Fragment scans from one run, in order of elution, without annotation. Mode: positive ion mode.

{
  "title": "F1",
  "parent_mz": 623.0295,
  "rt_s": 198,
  "ions": [[125.9917, 14], [186.9621, 7], [227.9263, 6], [245.9375, 6], [247.9319, 5], [248.9799, 8], [267.9416, 8], [269.9365, 15], [274.9320, 13], [287.9471, 11], [289.9420, 22], [291.9392, 16], [309.9518, 9], [311.9480, 13], [331.9535, 34], [333.9496, 14], [349.9638, 7], [351.9606, 27], [353.9541, 11], [373.9643, 10], [393.9713, 56], [395.9662, 10], [413.9762, 34], [415.9731, 29], [455.9877, 41], [477.9900, 63], [540.0069, 100], [558.0178, 37]]
}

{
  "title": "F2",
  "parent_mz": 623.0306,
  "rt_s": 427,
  "ions": [[125.9911, 14], [168.0018, 7], [186.9628, 9], [204.9720, 5], [227.9258, 5], [245.9361, 5], [247.9323, 6], [267.9414, 7], [269.9366, 15], [287.9474, 11], [289.9437, 25], [291.9382, 13], [311.9464, 12], [331.9547, 36], [333.9495, 11], [351.9590, 24], [353.9559, 12], [373.9639, 13], [393.9706, 62], [395.9664, 15], [413.9767, 36], [415.9734, 28], [455.9869, 41], [475.9934, 40], [477.9890, 66], [540.0059, 100]]
}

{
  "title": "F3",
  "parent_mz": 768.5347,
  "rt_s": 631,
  "ions": [[376.2592, 100], [393.2847, 32], [398.2405, 71]]
}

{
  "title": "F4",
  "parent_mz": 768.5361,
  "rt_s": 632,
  "ions": [[376.2591, 100], [393.2856, 32], [398.2411, 73], [582.8590, 5]]
}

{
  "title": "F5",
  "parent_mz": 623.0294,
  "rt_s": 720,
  "ions": [[125.9913, 12], [204.9736, 6], [245.9365, 7], [267.9416, 8], [269.9373, 14], [287.9478, 10], [289.9431, 22], [291.9393, 14], [309.9526, 10], [331.9537, 36], [351.9592, 25], [353.9554, 12], [373.9641, 15], [393.9702, 64], [413.9771, 30], [415.9718, 27], [455.9884, 39], [475.9936, 44], [477.9894, 52], [540.0060, 100]]
}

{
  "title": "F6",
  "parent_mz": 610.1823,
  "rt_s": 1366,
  "ions": [[73.0463, 85], [147.0652, 32], [149.0446, 35], [167.0553, 8], [221.0842, 51], [239.0948, 30], [266.9987, 39], [281.0508, 39], [285.0096, 43], [299.0612, 36], [326.9666, 6], [344.9769, 6], [355.0694, 100], [400.9848, 13], [415.0379, 4], [418.9958, 7], [577.1259, 5], [610.1832, 66]]
}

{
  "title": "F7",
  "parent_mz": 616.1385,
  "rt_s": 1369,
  "ions": [[73.0463, 100], [75.0432, 25], [149.0443, 30], [221.0837, 25], [223.0815, 35], [239.0948, 21], [241.0937, 29], [268.9959, 27], [283.0497, 18], [285.0077, 20], [287.0067, 32], [301.0594, 27], [357.0674, 83]]
}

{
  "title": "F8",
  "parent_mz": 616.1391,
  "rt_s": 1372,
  "ions": [[73.0464, 91], [75.0436, 30], [149.0446, 28], [221.0835, 27], [223.0816, 48], [239.0951, 29], [241.0923, 32], [266.9989, 15], [268.9974, 27], [283.0495, 33], [285.0098, 18], [287.0082, 43], [301.0596, 30], [357.0667, 100], [404.9797, 17]]
}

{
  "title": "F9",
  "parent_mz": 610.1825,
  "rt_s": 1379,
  "ions": [[73.0462, 86], [74.0476, 7], [147.0651, 39], [149.0444, 35], [167.0550, 7], [207.0317, 5], [221.0839, 63], [225.0428, 6], [239.0946, 31], [266.9986, 55], [281.0508, 47], [285.0093, 46], [299.0613, 37], [326.9660, 8], [344.9762, 7], [355.0695, 100], [371.1012, 4], [400.9844, 19], [415.0373, 5], [418.9955, 8], [577.1263, 5], [610.1835, 63]]
}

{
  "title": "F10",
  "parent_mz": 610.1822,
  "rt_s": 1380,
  "ions": [[73.0463, 91], [147.0653, 41], [149.0444, 40], [167.0551, 8], [207.0316, 5], [221.0840, 60], [225.0430, 6], [239.0948, 32], [266.9989, 54], [281.0508, 45], [285.0093, 48], [299.0616, 37], [326.9662, 8], [344.9763, 6], [355.0695, 100], [371.1003, 4], [400.9849, 18], [415.0374, 4], [418.9952, 8], [577.1249, 5], [610.1830, 65]]
}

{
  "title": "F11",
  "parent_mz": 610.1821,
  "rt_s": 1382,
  "ions": [[73.0463, 87], [147.0649, 37], [149.0445, 39], [167.0553, 8], [207.0322, 5], [221.0838, 59], [225.0428, 7], [239.0947, 32], [266.9987, 49], [281.0508, 43], [285.0096, 46], [299.0615, 36], [326.9656, 8], [344.9766, 7], [355.0697, 100], [400.9847, 17], [415.0362, 4], [418.9948, 7], [577.1264, 4], [610.1841, 63]]
}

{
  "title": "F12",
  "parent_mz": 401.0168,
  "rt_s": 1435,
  "ions": [[74.9352, 11], [98.9606, 9], [115.9622, 100], [117.9590, 81], [119.9546, 23], [126.9666, 20], [133.9712, 17], [159.9712, 8], [229.9212, 7], [311.9472, 6], [331.9526, 8], [353.9564, 5], [359.9900, 5], [373.9641, 9], [377.9989, 5], [393.9707, 7], [397.9656, 5]]
}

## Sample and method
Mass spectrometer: impact II
Sample: run type: blank
Data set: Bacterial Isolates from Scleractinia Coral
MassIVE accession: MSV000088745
